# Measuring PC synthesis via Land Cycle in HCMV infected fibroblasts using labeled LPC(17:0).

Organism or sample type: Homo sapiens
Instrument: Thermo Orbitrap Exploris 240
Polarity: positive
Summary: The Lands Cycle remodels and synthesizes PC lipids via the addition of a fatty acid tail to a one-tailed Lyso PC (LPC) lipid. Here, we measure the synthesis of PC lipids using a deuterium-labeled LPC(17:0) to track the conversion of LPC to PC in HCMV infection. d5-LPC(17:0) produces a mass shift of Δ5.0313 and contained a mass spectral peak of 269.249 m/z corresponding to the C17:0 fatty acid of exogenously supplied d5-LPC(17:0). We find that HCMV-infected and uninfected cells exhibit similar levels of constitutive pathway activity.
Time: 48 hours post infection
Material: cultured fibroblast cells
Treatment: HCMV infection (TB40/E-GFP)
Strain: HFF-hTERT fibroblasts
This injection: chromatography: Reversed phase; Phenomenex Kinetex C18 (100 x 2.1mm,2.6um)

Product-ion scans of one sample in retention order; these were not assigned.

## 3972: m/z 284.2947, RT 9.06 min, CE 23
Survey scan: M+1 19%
m/z	Intensity
284.2946	100

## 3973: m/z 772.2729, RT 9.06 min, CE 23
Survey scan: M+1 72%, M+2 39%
m/z	Intensity
141.1074	2
149.0450	6
167.0556	7
184.0733	100
202.0893	6
202.9321	2
219.9657	2
221.0842	41
225.0428	13
237.7738	3
239.0950	36
264.8314	2
265.9612	2
281.0517	7
295.1028	41
299.0623	13
313.1130	6
352.1867	3
355.0708	5
369.1221	41
588.3132	2

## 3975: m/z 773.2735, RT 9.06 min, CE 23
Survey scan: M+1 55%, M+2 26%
m/z	Intensity
149.0447	3
184.0734	100
185.0772	5
221.0846	11
222.0853	4
225.0435	5
228.9674	3
239.0951	10
240.0954	4
281.0525	2
295.1028	10
296.1042	4
299.0610	3
300.0621	2
313.1155	2
369.1213	8
370.1241	7

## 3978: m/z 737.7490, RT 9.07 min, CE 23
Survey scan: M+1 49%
m/z	Intensity
146.9823	66
184.0732	87
202.0893	100
228.9628	66
497.9389	49

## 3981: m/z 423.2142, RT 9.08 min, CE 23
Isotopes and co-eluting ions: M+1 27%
m/z	Intensity
53.0249	1
89.0596	1
118.1128	1
144.9465	1
308.1066	1
406.0668	1
423.2139	100

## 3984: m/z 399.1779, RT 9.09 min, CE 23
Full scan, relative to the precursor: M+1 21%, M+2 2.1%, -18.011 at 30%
m/z	Intensity
57.0698	1
81.0699	1
116.1069	1
134.1174	2
155.1432	1
156.1464	1
228.9694	1
380.3522	1
381.3544	1
399.1775	100

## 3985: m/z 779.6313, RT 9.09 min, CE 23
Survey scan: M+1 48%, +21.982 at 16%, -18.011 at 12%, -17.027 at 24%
m/z	Intensity
184.0733	100
655.6208	2
779.6291	27

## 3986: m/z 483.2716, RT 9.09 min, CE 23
m/z	Intensity
79.0042	37
88.9510	33
89.0596	53
103.8853	45
107.9675	40
228.9594	42
228.9721	47
233.2883	34
243.8731	38
399.1776	100

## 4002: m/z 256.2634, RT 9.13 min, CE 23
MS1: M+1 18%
m/z	Intensity
256.2632	100

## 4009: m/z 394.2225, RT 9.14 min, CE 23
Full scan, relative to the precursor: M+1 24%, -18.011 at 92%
m/z	Intensity
51.9408	99
101.0145	100
168.1141	96
212.9095	94
250.8226	92
259.8351	89
312.1901	100

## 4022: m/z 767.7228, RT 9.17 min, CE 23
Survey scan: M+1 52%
m/z	Intensity
85.1015	5
102.1277	100
136.0442	3
153.1444	2
177.1644	3
184.0733	40
202.0894	5
266.7827	3
283.0230	3
385.9616	3
390.3079	3
444.9862	3
445.5474	3
517.5171	3

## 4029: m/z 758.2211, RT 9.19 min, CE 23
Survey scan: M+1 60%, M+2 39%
m/z	Intensity
87.8767	5
102.1277	6
149.0452	14
150.9272	5
167.0558	9
184.0732	100
202.0893	8
221.0848	17
225.0434	9
228.9653	8
239.0949	23
281.0508	53
295.1034	9
299.0616	99
341.0185	17
355.0696	48
359.0279	32
415.0366	41
429.0882	74
454.2104	5
503.1068	54
621.5700	4
